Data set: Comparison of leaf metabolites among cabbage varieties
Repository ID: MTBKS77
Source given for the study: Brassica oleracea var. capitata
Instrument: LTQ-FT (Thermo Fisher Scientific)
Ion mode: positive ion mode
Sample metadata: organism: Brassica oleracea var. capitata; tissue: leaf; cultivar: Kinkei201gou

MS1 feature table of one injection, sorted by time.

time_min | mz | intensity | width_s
41.87 | 556.173 | 9.1e3 | 9
41.90 | 778.499 | 1.4e4 | 113
41.90 | 672.467 | 1.2e4 | 29
41.90 | 1142.657 | 1.1e4 | 11
41.90 | 687.486 | 1.1e4 | 43
41.90 | 702.478 | 9.5e3 | 14
41.93 | 376.287 | 7.9e3 | 33
41.97 | 546.279 | 1.1e4 | 20
41.97 | 224.186 | 9.7e3 | 35
41.97 | 685.508 | 8.6e3 | 50
42.00 | 915.605 | 1.6e4 | 110
42.00 | 606.384 | 1.4e4 | 54
42.03 | 850.545 | 5.0e4 | 325
42.03 | 381.035 | 3.9e4 | 52
42.03 | 382.029 | 2.2e4 | 10
42.03 | 826.561 | 1.1e4 | 22
42.07 | 327.271 | 1.9e4 | 109
42.07 | 598.490 | 1.5e4 | 10
42.07 | 610.306 | 9.7e3 | 91
42.10 | 595.472 | 2.0e4 | 130
42.10 | 708.484 | 1.1e4 | 48
42.10 | 710.471 | 1.1e4 | 20
42.13 | 308.000 | 2.7e4 | 18
42.13 | 341.250 | 1.2e4 | 29
42.13 | 609.239 | 9.0e3 | 16
42.13 | 1123.537 | 8.2e3 | 10
42.13 | 381.030 | 7.9e3 | 18
42.16 | 266.232 | 3.6e4 | 25
42.16 | 574.491 | 2.1e4 | 144
42.16 | 249.206 | 1.6e4 | 22
42.16 | 1101.633 | 1.3e4 | 52
42.16 | 1102.619 | 1.0e4 | 26
42.16 | 1101.769 | 1.0e4 | 52
42.16 | 541.614 | 9.9e3 | 23
42.16 | 591.365 | 9.4e3 | 39
42.20 | 469.353 | 4.4e4 | 12
42.20 | 1123.717 | 2.1e4 | 46
42.20 | 745.502 | 1.7e4 | 75
42.20 | 710.500 | 9.0e3 | 14
42.23 | 605.381 | 3.1e4 | 93
42.23 | 253.086 | 1.9e4 | 27
42.23 | 376.021 | 1.4e4 | 37
42.23 | 850.499 | 1.3e4 | 10
42.23 | 235.186 | 1.2e4 | 83
42.23 | 853.564 | 1.1e4 | 45
42.23 | 701.476 | 9.3e3 | 10
42.26 | 382.029 | 2.8e4 | 16
42.26 | 686.451 | 8.3e3 | 31
42.30 | 235.035 | 3.3e4 | 6
42.30 | 1495.786 | 1.8e4 | 129
42.30 | 338.342 | 1.7e4 | 46
42.30 | 377.032 | 1.6e4 | 163
42.30 | 610.296 | 1.5e4 | 16
42.30 | 632.400 | 1.2e4 | 14
42.30 | 1119.767 | 7.9e3 | 23
42.33 | 480.308 | 4.9e4 | 10
42.33 | 617.381 | 1.9e4 | 116
42.33 | 522.355 | 1.5e4 | 12
42.36 | 223.503 | 1.1e4 | 17
42.36 | 731.460 | 9.4e3 | 18
42.39 | 469.353 | 4.0e4 | 21
42.39 | 381.035 | 3.7e4 | 13
42.39 | 309.997 | 2.0e4 | 13
42.39 | 1118.792 | 9.2e3 | 31
42.39 | 1293.756 | 8.6e3 | 21
42.43 | 609.269 | 3.0e4 | 73
42.43 | 249.206 | 1.4e4 | 21
42.43 | 345.281 | 1.0e4 | 23
42.43 | 235.186 | 9.0e3 | 29
42.46 | 223.500 | 1.1e4 | 27
42.49 | 382.029 | 2.7e4 | 19
42.49 | 253.086 | 2.0e4 | 21
42.49 | 383.367 | 1.2e4 | 31
42.49 | 702.473 | 8.7e3 | 23
42.49 | 378.049 | 7.6e3 | 35
42.52 | 592.502 | 1.3e4 | 123
42.55 | 932.632 | 4.2e4 | 139
42.55 | 583.425 | 1.6e4 | 15
42.55 | 834.504 | 1.0e4 | 25
42.58 | 811.401 | 2.0e4 | 78
42.58 | 724.509 | 8.3e3 | 41
42.61 | 573.487 | 3.2e4 | 329
42.61 | 308.000 | 2.6e4 | 19
42.61 | 345.282 | 1.3e4 | 34
42.61 | 389.112 | 9.7e3 | 36
42.61 | 610.211 | 9.7e3 | 39
42.64 | 669.449 | 1.2e4 | 17
42.64 | 1102.620 | 1.1e4 | 23
42.64 | 759.481 | 9.7e3 | 23
42.68 | 381.035 | 4.0e4 | 13
42.68 | 540.592 | 1.3e4 | 58
42.71 | 833.500 | 2.2e4 | 74
42.71 | 833.472 | 1.9e4 | 148
42.71 | 685.468 | 1.8e4 | 12
42.71 | 1101.633 | 1.2e4 | 36
42.71 | 391.284 | 1.1e4 | 39
42.71 | 1102.773 | 7.7e3 | 26
42.74 | 249.206 | 1.0e4 | 14
42.77 | 711.496 | 4.6e4 | 480
42.77 | 382.029 | 2.5e4 | 15
42.77 | 327.271 | 1.8e4 | 60
42.77 | 665.494 | 1.7e4 | 61
42.77 | 1134.747 | 1.3e4 | 23
42.77 | 235.165 | 7.4e3 | 47
42.81 | 726.476 | 8.2e3 | 17
42.84 | 726.493 | 1.5e4 | 15
42.84 | 710.450 | 1.4e4 | 62
42.84 | 1119.766 | 9.5e3 | 26
42.84 | 724.509 | 8.2e3 | 11
42.87 | 697.481 | 1.8e4 | 32
42.87 | 1219.779 | 1.4e4 | 26
42.87 | 376.021 | 1.4e4 | 21
42.87 | 685.507 | 1.2e4 | 111
42.87 | 780.544 | 9.5e3 | 19
42.87 | 556.173 | 8.4e3 | 26
42.90 | 522.355 | 5.2e4 | 20
42.93 | 753.552 | 1.8e4 | 74
42.93 | 1104.705 | 1.4e4 | 66
42.93 | 1119.797 | 8.7e3 | 52
42.96 | 381.035 | 4.1e4 | 13
42.96 | 591.498 | 2.6e4 | 142
42.96 | 632.400 | 1.6e4 | 46
42.99 | 933.635 | 2.5e4 | 108
42.99 | 640.286 | 1.1e4 | 22
43.02 | 707.450 | 2.1e4 | 35
43.02 | 708.436 | 1.4e4 | 109
43.02 | 738.350 | 1.2e4 | 26
43.05 | 784.430 | 9.6e3 | 28
43.05 | 708.496 | 9.5e3 | 20
43.08 | 469.353 | 4.1e4 | 32
43.08 | 541.281 | 4.1e4 | 58
43.08 | 266.232 | 3.5e4 | 7
43.08 | 621.376 | 1.9e4 | 31
43.08 | 684.467 | 1.1e4 | 35
43.08 | 621.294 | 1.0e4 | 31
43.11 | 1241.536 | 1.4e4 | 29
43.11 | 622.247 | 8.2e3 | 20
43.11 | 1125.611 | 8.0e3 | 16
43.11 | 727.486 | 7.6e3 | 11
43.14 | 253.086 | 1.8e4 | 43
43.14 | 641.271 | 1.7e4 | 47
43.14 | 565.350 | 1.3e4 | 52
43.17 | 695.465 | 2.6e4 | 231
43.17 | 463.131 | 2.5e4 | 69
43.17 | 353.724 | 1.1e4 | 39
43.17 | 579.365 | 9.3e3 | 27
43.17 | 612.208 | 8.1e3 | 27
43.17 | 622.287 | 7.6e3 | 22
43.20 | 631.397 | 3.4e4 | 64
43.20 | 745.502 | 1.6e4 | 75
43.20 | 710.451 | 1.4e4 | 31
43.20 | 685.496 | 1.2e4 | 109
43.20 | 726.471 | 1.1e4 | 89
43.24 | 382.029 | 3.2e4 | 33
43.24 | 1124.723 | 1.9e4 | 104
43.24 | 249.206 | 1.5e4 | 45
43.24 | 621.284 | 1.0e4 | 73
43.27 | 308.000 | 3.1e4 | 19
43.27 | 710.470 | 1.3e4 | 35
43.27 | 621.246 | 1.3e4 | 73
43.27 | 224.186 | 1.0e4 | 31
43.27 | 540.625 | 8.1e3 | 16
43.30 | 672.468 | 1.0e4 | 24
43.30 | 833.540 | 8.7e3 | 17
43.33 | 266.232 | 2.9e4 | 23
43.33 | 309.997 | 2.5e4 | 45
43.33 | 556.173 | 1.2e4 | 26
43.36 | 709.447 | 2.3e4 | 264
43.39 | 709.510 | 1.7e4 | 105
43.42 | 469.354 | 3.6e4 | 113
43.42 | 728.523 | 2.0e4 | 43
43.42 | 724.457 | 1.7e4 | 39
43.42 | 687.487 | 1.4e4 | 62
43.42 | 540.927 | 1.2e4 | 37
43.45 | 712.489 | 1.2e4 | 48
43.45 | 610.306 | 7.7e3 | 21
43.48 | 712.500 | 3.0e4 | 218
43.48 | 608.268 | 1.1e4 | 28
43.48 | 711.464 | 9.9e3 | 62
43.48 | 710.500 | 9.7e3 | 38
43.48 | 1125.726 | 8.3e3 | 12
43.52 | 664.491 | 4.1e4 | 131
43.52 | 835.520 | 1.8e4 | 41
43.52 | 714.507 | 8.8e3 | 12
43.52 | 338.341 | 8.1e3 | 26
43.55 | 671.464 | 2.7e4 | 71
43.55 | 376.021 | 1.4e4 | 17
43.58 | 308.000 | 2.6e4 | 11
43.58 | 253.086 | 2.0e4 | 42
43.58 | 1125.607 | 9.2e3 | 36
43.61 | 1101.631 | 1.5e4 | 15
43.61 | 708.484 | 1.1e4 | 64
43.64 | 541.281 | 3.0e4 | 15
43.64 | 382.029 | 2.9e4 | 17
43.64 | 683.465 | 2.1e4 | 166
43.64 | 378.018 | 1.3e4 | 60
43.64 | 1316.742 | 1.3e4 | 58
43.64 | 389.111 | 1.2e4 | 11
43.64 | 223.502 | 1.1e4 | 32
43.64 | 811.440 | 9.4e3 | 26
43.64 | 311.995 | 8.8e3 | 24
43.64 | 1102.618 | 7.8e3 | 13
43.67 | 551.853 | 1.9e4 | 39
43.67 | 610.296 | 1.5e4 | 19
43.67 | 249.206 | 1.5e4 | 38
43.67 | 958.647 | 9.4e3 | 7
43.67 | 810.456 | 7.6e3 | 30
43.71 | 487.297 | 1.4e4 | 34
43.71 | 599.503 | 1.1e4 | 60
43.74 | 1095.572 | 1.5e4 | 11
43.74 | 758.497 | 1.2e4 | 11
43.77 | 266.232 | 3.0e4 | 11
43.77 | 480.157 | 2.3e4 | 129
43.77 | 223.499 | 1.2e4 | 34
43.77 | 733.465 | 1.1e4 | 11
43.77 | 782.555 | 8.3e3 | 24
43.80 | 685.465 | 9.9e3 | 17
43.80 | 833.540 | 9.6e3 | 13
43.80 | 725.476 | 9.6e3 | 56
43.80 | 540.928 | 7.9e3 | 20
43.80 | 1139.570 | 7.6e3 | 21
43.83 | 541.281 | 2.5e4 | 19
43.83 | 1101.769 | 1.1e4 | 23
43.83 | 956.562 | 7.3e3 | 11
43.86 | 669.449 | 1.0e4 | 34
43.86 | 862.328 | 8.1e3 | 26
43.89 | 266.232 | 2.8e4 | 11
43.89 | 380.039 | 2.2e4 | 28
43.89 | 1119.768 | 1.3e4 | 71
43.89 | 640.287 | 1.1e4 | 10
43.89 | 237.187 | 8.0e3 | 15
43.89 | 698.483 | 7.4e3 | 12
43.92 | 672.468 | 1.4e4 | 10
43.92 | 727.489 | 1.1e4 | 38
43.92 | 537.149 | 1.0e4 | 9
43.95 | 376.021 | 1.7e4 | 21
43.99 | 1102.618 | 1.1e4 | 13
43.99 | 335.258 | 1.0e4 | 13
44.02 | 707.493 | 1.4e4 | 106
44.05 | 463.130 | 3.2e4 | 48
44.05 | 685.451 | 2.2e4 | 301
44.05 | 955.649 | 1.6e4 | 44
44.05 | 249.206 | 1.6e4 | 33
44.05 | 726.328 | 9.5e3 | 33
44.05 | 712.489 | 9.3e3 | 12
44.11 | 937.619 | 9.4e3 | 27
44.11 | 621.247 | 7.8e3 | 16
44.15 | 775.496 | 2.8e4 | 73
44.15 | 1118.580 | 7.4e3 | 25
44.18 | 382.029 | 3.3e4 | 29
44.18 | 754.539 | 1.6e4 | 51
44.21 | 937.532 | 1.8e4 | 66
44.21 | 957.625 | 1.8e4 | 68
44.21 | 1118.795 | 1.2e4 | 129
44.21 | 1102.636 | 1.1e4 | 76
44.25 | 718.547 | 1.6e4 | 47
44.25 | 629.194 | 1.3e4 | 61
44.25 | 378.018 | 1.3e4 | 31
44.28 | 954.559 | 5.6e4 | 77
44.28 | 959.571 | 3.3e4 | 84
44.28 | 1278.708 | 2.0e4 | 26
44.28 | 496.257 | 1.5e4 | 58
44.28 | 253.086 | 1.4e4 | 20
44.28 | 1147.760 | 1.3e4 | 20
44.28 | 1293.753 | 1.3e4 | 20
44.31 | 541.281 | 3.1e4 | 97
44.31 | 939.597 | 2.4e4 | 60
44.31 | 1118.765 | 2.0e4 | 68
44.31 | 954.669 | 2.0e4 | 66
44.34 | 613.494 | 4.9e4 | 58
44.34 | 975.545 | 1.6e4 | 47
44.34 | 376.021 | 1.6e4 | 22
44.34 | 551.853 | 1.4e4 | 31
44.34 | 758.529 | 1.3e4 | 16
44.34 | 776.559 | 1.0e4 | 54
44.34 | 579.366 | 8.1e3 | 26
44.38 | 641.271 | 1.4e4 | 28
44.38 | 224.185 | 8.3e3 | 24
44.41 | 309.998 | 2.5e4 | 33
44.41 | 776.500 | 1.4e4 | 66
44.44 | 775.520 | 3.0e4 | 45
44.44 | 1495.809 | 1.7e4 | 163
44.44 | 253.086 | 1.6e4 | 49
44.44 | 685.466 | 1.1e4 | 18
44.44 | 1319.763 | 9.7e3 | 16
44.44 | 775.467 | 8.9e3 | 18
44.44 | 810.956 | 8.7e3 | 41
44.44 | 311.995 | 8.6e3 | 10
44.44 | 954.698 | 8.3e3 | 24
44.47 | 613.459 | 5.4e4 | 70
44.47 | 613.505 | 2.7e4 | 64
44.47 | 266.232 | 2.7e4 | 31
44.47 | 335.258 | 1.9e4 | 35
44.47 | 783.574 | 1.7e4 | 73
44.47 | 956.654 | 7.7e3 | 18
44.54 | 615.489 | 4.8e4 | 64
44.54 | 468.441 | 2.8e4 | 8
44.54 | 775.556 | 1.6e4 | 31
44.54 | 669.450 | 1.3e4 | 12
44.54 | 776.523 | 1.2e4 | 39
44.57 | 381.035 | 4.4e4 | 73
44.57 | 654.509 | 3.9e4 | 60
44.57 | 308.000 | 2.9e4 | 33
44.57 | 463.131 | 2.9e4 | 115
44.57 | 757.526 | 2.0e4 | 35
44.57 | 596.476 | 1.9e4 | 43
44.57 | 235.186 | 1.2e4 | 33
44.57 | 376.052 | 9.3e3 | 31
44.61 | 811.920 | 2.5e4 | 45
44.61 | 1121.733 | 2.3e4 | 59
44.61 | 613.439 | 1.5e4 | 33
44.61 | 1125.612 | 1.1e4 | 60
44.61 | 599.503 | 1.1e4 | 39
44.61 | 1102.635 | 1.1e4 | 90
44.61 | 378.049 | 1.0e4 | 25
44.61 | 540.594 | 8.3e3 | 58
44.61 | 614.467 | 7.7e3 | 15
44.64 | 382.029 | 3.0e4 | 29
44.64 | 617.514 | 2.1e4 | 54
44.64 | 937.567 | 1.4e4 | 35
44.64 | 775.572 | 1.1e4 | 51
44.64 | 672.468 | 1.1e4 | 42
44.67 | 595.472 | 3.3e4 | 185
44.67 | 1279.711 | 1.7e4 | 43
44.67 | 249.206 | 1.3e4 | 25
44.70 | 782.570 | 3.9e4 | 93
44.70 | 1123.718 | 2.7e4 | 55
44.70 | 707.481 | 2.2e4 | 62
44.70 | 707.406 | 8.4e3 | 12
44.74 | 266.232 | 2.9e4 | 19
44.74 | 378.018 | 1.9e4 | 17
44.74 | 740.523 | 9.9e3 | 43
44.74 | 724.465 | 8.9e3 | 33
44.77 | 776.524 | 1.8e4 | 23
44.77 | 1219.779 | 1.6e4 | 15
44.77 | 1102.618 | 1.1e4 | 22
44.77 | 610.306 | 9.0e3 | 52
44.80 | 660.423 | 2.8e4 | 11
44.80 | 1139.567 | 9.5e3 | 13
44.80 | 1125.728 | 8.1e3 | 17
44.83 | 685.453 | 1.6e4 | 11
44.83 | 833.500 | 1.2e4 | 11
44.83 | 685.507 | 8.2e3 | 19
44.83 | 1140.702 | 8.1e3 | 17
44.83 | 612.207 | 8.1e3 | 17
44.86 | 707.433 | 3.5e4 | 480
44.86 | 379.044 | 1.3e4 | 19
44.86 | 955.673 | 1.2e4 | 69
44.86 | 956.559 | 1.2e4 | 26
44.86 | 716.553 | 1.1e4 | 13
44.86 | 727.454 | 8.8e3 | 24
44.86 | 726.471 | 8.3e3 | 29
44.86 | 727.485 | 8.1e3 | 15
44.86 | 235.189 | 7.6e3 | 15
44.92 | 726.493 | 1.4e4 | 26
44.92 | 718.575 | 9.0e3 | 11
44.96 | 574.491 | 2.3e4 | 66
44.96 | 833.472 | 1.2e4 | 13
44.96 | 1139.583 | 9.6e3 | 15
44.99 | 716.534 | 1.3e4 | 43
44.99 | 724.509 | 8.8e3 | 34
45.02 | 810.939 | 1.1e4 | 101
45.02 | 852.562 | 1.0e4 | 13
45.05 | 711.486 | 1.7e4 | 31
45.05 | 237.187 | 9.7e3 | 13
45.05 | 693.415 | 8.7e3 | 15
45.05 | 591.499 | 8.2e3 | 11
45.08 | 382.029 | 3.0e4 | 33
45.08 | 266.232 | 2.9e4 | 19
45.08 | 327.271 | 2.4e4 | 51
45.08 | 249.206 | 1.3e4 | 33
45.08 | 1278.708 | 1.2e4 | 20
45.08 | 959.650 | 9.9e3 | 16
45.11 | 308.000 | 3.2e4 | 7
45.11 | 380.037 | 2.7e4 | 29
45.11 | 605.381 | 1.1e4 | 15
45.11 | 621.247 | 9.4e3 | 13
45.14 | 235.186 | 1.3e4 | 45
45.14 | 1139.700 | 9.1e3 | 20
45.14 | 810.454 | 8.0e3 | 13
45.14 | 311.995 | 7.5e3 | 13
45.17 | 1279.712 | 1.2e4 | 13
45.17 | 1101.613 | 1.2e4 | 24
45.17 | 1083.687 | 1.1e4 | 20
45.20 | 609.269 | 1.6e4 | 11
45.20 | 685.507 | 1.0e4 | 35
45.23 | 381.035 | 4.0e4 | 28
45.23 | 308.000 | 2.8e4 | 9
45.23 | 1101.631 | 1.9e4 | 110
45.23 | 997.765 | 9.3e3 | 15
45.23 | 236.177 | 8.9e3 | 83
45.23 | 378.049 | 8.1e3 | 35
45.26 | 377.047 | 1.1e4 | 11
45.26 | 1139.569 | 7.8e3 | 37
45.29 | 1101.770 | 1.1e4 | 43
45.29 | 726.471 | 1.0e4 | 78
45.32 | 811.903 | 1.2e4 | 26
45.32 | 541.615 | 1.2e4 | 24
45.32 | 702.472 | 1.1e4 | 26
45.32 | 727.487 | 1.0e4 | 20
